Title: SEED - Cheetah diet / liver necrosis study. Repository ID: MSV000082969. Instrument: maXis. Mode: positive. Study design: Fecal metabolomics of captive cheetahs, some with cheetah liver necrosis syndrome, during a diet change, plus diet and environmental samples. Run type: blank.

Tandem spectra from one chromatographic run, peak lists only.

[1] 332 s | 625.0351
ms2 = [
    (540.006, 104),
    (622.029, 1000),
    (623.031, 169)
]

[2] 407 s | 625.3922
ms2 = [
    (477.989, 42),
    (540.006, 127),
    (558.017, 40),
    (622.029, 1000),
    (623.032, 271),
    (625.393, 123)
]

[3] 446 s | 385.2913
ms2 = [
    (324.324, 104),
    (385.292, 1000)
]

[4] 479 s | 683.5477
ms2 = [
    (121.016, 102),
    (137.010, 100),
    (153.001, 56),
    (171.014, 63),
    (311.299, 63),
    (353.268, 1000),
    (354.273, 216),
    (355.287, 55),
    (359.281, 75),
    (359.785, 58),
    (373.293, 58),
    (391.315, 129),
    (643.584, 164),
    (644.597, 73)
]

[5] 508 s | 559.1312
ms2 = [
    (73.047, 7),
    (207.033, 13),
    (209.026, 11),
    (223.066, 31),
    (224.066, 20),
    (225.048, 33),
    (226.047, 18),
    (227.041, 25),
    (266.995, 12),
    (268.010, 7),
    (268.992, 19),
    (281.053, 14),
    (283.052, 43),
    (284.050, 8),
    (285.009, 21),
    (286.013, 11),
    (287.012, 25),
    (288.006, 7),
    (299.062, 37),
    (300.060, 14),
    (301.059, 33),
    (302.059, 11),
    (305.021, 6),
    (355.066, 24),
    (356.068, 14),
    (357.068, 70),
    (358.071, 18),
    (359.064, 7),
    (371.095, 6),
    (373.101, 6),
    (375.086, 10),
    (559.130, 1000)
]

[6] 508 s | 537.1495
ms2 = [
    (73.048, 145),
    (91.056, 80),
    (149.047, 41),
    (207.033, 182),
    (223.065, 749),
    (224.064, 138),
    (225.043, 402),
    (226.043, 83),
    (227.039, 61),
    (266.999, 347),
    (267.997, 71),
    (281.051, 260),
    (282.055, 108),
    (283.051, 52),
    (285.011, 630),
    (286.008, 119),
    (287.005, 98),
    (297.083, 47),
    (299.062, 381),
    (300.066, 147),
    (301.060, 87),
    (303.016, 45),
    (340.042, 42),
    (355.067, 1000),
    (356.068, 317),
    (357.068, 223),
    (359.025, 74),
    (363.173, 78),
    (371.099, 131),
    (372.106, 64),
    (373.086, 55),
    (497.282, 147)
]

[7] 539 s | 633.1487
ms2 = [
    (223.064, 42),
    (224.062, 27),
    (225.060, 38),
    (283.262, 67),
    (285.012, 29),
    (299.064, 32),
    (300.064, 32),
    (311.294, 82),
    (355.072, 69),
    (357.065, 70),
    (361.022, 35),
    (431.083, 33),
    (633.150, 1000)
]

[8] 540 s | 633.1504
ms2 = [
    (73.047, 9),
    (149.043, 16),
    (207.032, 9),
    (208.032, 6),
    (223.062, 23),
    (224.064, 11),
    (225.046, 29),
    (226.046, 7),
    (227.040, 13),
    (267.000, 8),
    (268.003, 6),
    (268.998, 9),
    (281.055, 8),
    (283.051, 14),
    (283.263, 12),
    (285.009, 17),
    (286.013, 15),
    (287.008, 26),
    (299.066, 26),
    (300.063, 29),
    (301.059, 22),
    (302.063, 8),
    (311.294, 6),
    (341.021, 12),
    (343.016, 9),
    (355.069, 36),
    (356.070, 25),
    (357.067, 89),
    (358.068, 23),
    (359.027, 9),
    (361.025, 23),
    (371.100, 7),
    (431.090, 14),
    (432.097, 7),
    (631.570, 6),
    (633.151, 1000)
]

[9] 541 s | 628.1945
ms2 = [
    (73.047, 86),
    (167.054, 60),
    (207.032, 66),
    (223.063, 598),
    (224.064, 107),
    (225.044, 202),
    (226.043, 65),
    (267.000, 182),
    (281.051, 196),
    (282.051, 63),
    (285.011, 291),
    (286.012, 73),
    (297.083, 67),
    (299.062, 391),
    (300.064, 106),
    (301.058, 63),
    (341.019, 107),
    (355.069, 1000),
    (356.070, 382),
    (357.067, 230),
    (359.030, 227),
    (360.029, 46),
    (371.100, 200),
    (372.099, 71),
    (373.097, 71),
    (429.089, 90),
    (430.087, 50)
]

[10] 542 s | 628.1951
ms2 = [
    (73.048, 61),
    (137.009, 45),
    (149.046, 102),
    (167.057, 71),
    (171.013, 43),
    (207.032, 62),
    (223.064, 433),
    (224.063, 66),
    (225.043, 228),
    (227.043, 44),
    (266.997, 143),
    (267.999, 46),
    (281.050, 170),
    (282.052, 75),
    (285.010, 354),
    (286.010, 103),
    (297.082, 54),
    (299.063, 420),
    (300.061, 171),
    (301.061, 64),
    (341.016, 125),
    (355.070, 1000),
    (356.071, 356),
    (357.067, 124),
    (358.073, 53),
    (359.030, 233),
    (360.032, 57),
    (371.101, 260),
    (372.104, 59),
    (429.083, 61)
]

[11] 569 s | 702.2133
ms2 = [
    (149.045, 56),
    (167.058, 57),
    (207.032, 48),
    (223.064, 383),
    (224.062, 70),
    (225.045, 109),
    (266.999, 118),
    (281.051, 165),
    (282.052, 41),
    (285.007, 170),
    (286.009, 44),
    (287.006, 53),
    (297.083, 94),
    (299.061, 379),
    (300.062, 57),
    (301.061, 51),
    (341.019, 134),
    (342.023, 66),
    (355.069, 1000),
    (356.070, 272),
    (357.071, 157),
    (358.068, 67),
    (359.029, 199),
    (360.025, 93),
    (361.034, 53),
    (371.103, 274),
    (372.107, 132),
    (429.088, 239),
    (430.090, 95),
    (445.116, 81)
]

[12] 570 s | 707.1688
ms2 = [
    (73.046, 8),
    (167.055, 14),
    (223.063, 33),
    (224.062, 14),
    (225.058, 24),
    (227.039, 7),
    (266.996, 10),
    (281.054, 19),
    (282.054, 11),
    (283.051, 12),
    (285.011, 18),
    (286.009, 9),
    (287.009, 11),
    (297.082, 9),
    (299.063, 33),
    (300.063, 19),
    (301.060, 12),
    (341.022, 10),
    (342.019, 10),
    (343.017, 11),
    (344.025, 7),
    (355.072, 51),
    (356.072, 37),
    (357.068, 68),
    (358.070, 19),
    (359.029, 28),
    (360.029, 14),
    (361.026, 26),
    (362.027, 9),
    (371.099, 14),
    (372.102, 14),
    (373.097, 17),
    (374.098, 9),
    (430.092, 10),
    (431.083, 19),
    (707.168, 1000)
]
